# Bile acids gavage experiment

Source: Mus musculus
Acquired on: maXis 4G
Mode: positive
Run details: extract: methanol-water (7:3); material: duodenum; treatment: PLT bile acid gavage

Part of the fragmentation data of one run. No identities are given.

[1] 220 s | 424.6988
86.1015 160
106.0534 379
110.0750 481
120.0845 999
129.1048 303
147.1155 175
159.0941 224
201.1249 155
207.1205 179
235.1170 714
257.1410 140
270.1090 334
285.1380 195
290.1291 177
382.1474 250
382.1876 255
400.1627 340
401.1623 176

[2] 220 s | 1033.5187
204.0844 98
397.2038 112
415.2141 132
417.1847 116
435.1901 999
436.1930 292
468.2485 120
486.2558 178
487.2539 91
506.2263 302
507.2310 122
528.3003 264
571.3430 78
581.3260 121
582.3390 88
599.3367 955
600.3427 292
1033.5284 535

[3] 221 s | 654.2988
129.1048 106
143.1198 999
147.1140 107
171.1144 854
173.1350 116
201.1236 318
203.1037 160
215.1382 138
225.1623 135
229.1562 111
244.1279 135
270.1795 533
276.1560 109
371.2289 260
373.1523 129
407.1962 112
522.2247 97
637.2445 115

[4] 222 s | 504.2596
86.1028 305
110.0753 196
120.0842 230
132.1050 697
155.0824 458
159.0953 181
195.0891 977
201.1239 175
203.1400 549
215.1384 248
226.1194 748
229.1546 478
263.1450 241
272.1651 173
277.1195 220
308.1708 487
357.2124 999
358.2156 200

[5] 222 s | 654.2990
86.1018 168
143.1197 787
147.0782 151
171.1150 999
173.1301 200
187.1106 146
187.1451 275
201.1245 349
203.1049 135
215.1399 249
229.1572 166
258.1461 176
270.1808 717
272.1647 188
276.1549 172
371.2267 300
637.2465 197
654.2964 143

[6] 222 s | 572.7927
129.1053 410
155.0829 470
189.1249 585
199.1811 561
202.0844 435
215.1395 559
226.1202 563
227.1770 405
229.1178 473
230.0783 999
243.1402 484
263.1370 983
342.2005 438
346.0865 629
356.2190 627
357.2090 775
358.1935 628
378.1665 396

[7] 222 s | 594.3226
136.0773 152
169.1354 361
186.1262 192
187.1096 223
201.1257 322
214.1186 288
217.1389 569
229.1181 185
229.1545 553
230.0765 154
230.1611 152
244.1310 161
245.1313 269
246.0955 182
263.1377 999
359.1787 240
378.1635 165
592.3052 232

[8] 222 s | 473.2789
86.1004 323
120.0842 919
129.1056 348
143.1206 999
171.1141 863
185.0923 349
185.1648 463
199.1825 456
201.1255 293
213.1599 309
215.1352 256
217.1362 240
227.1745 296
229.1194 324
229.1546 654
243.1335 849
331.2080 277
444.2884 250

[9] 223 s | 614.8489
136.0781 129
183.1525 127
187.1107 132
201.1231 884
215.1397 285
229.1173 999
229.1515 159
244.1305 811
251.1022 137
258.1446 169
262.1187 308
302.1470 314
329.2185 242
330.1653 180
357.2114 300
387.1871 124
485.2669 150
502.2672 206

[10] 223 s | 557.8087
104.0572 65
172.1172 154
185.1296 44
201.0862 64
215.1384 140
217.1370 999
218.1399 129
219.1357 47
227.1026 51
228.1347 88
245.1308 308
246.1335 46
260.1965 100
272.1248 91
316.1692 87
340.1851 51
486.2903 387
487.2923 96

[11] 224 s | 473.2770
86.1021 340
120.0843 999
121.0896 157
129.1061 255
143.1198 770
159.0930 203
171.1159 348
185.0916 176
185.1670 208
199.1807 347
201.1254 196
215.1386 365
217.1365 285
229.1547 616
233.1649 549
243.1358 157
244.1289 151
261.1591 484

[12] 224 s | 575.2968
129.1050 219
132.1031 271
155.0835 500
187.1083 212
189.1253 183
201.1228 430
203.1408 237
226.1190 323
229.1553 446
230.0794 179
231.0612 185
245.1279 323
263.1353 552
284.1381 224
346.0860 724
357.2110 999
358.2159 191
403.1969 328
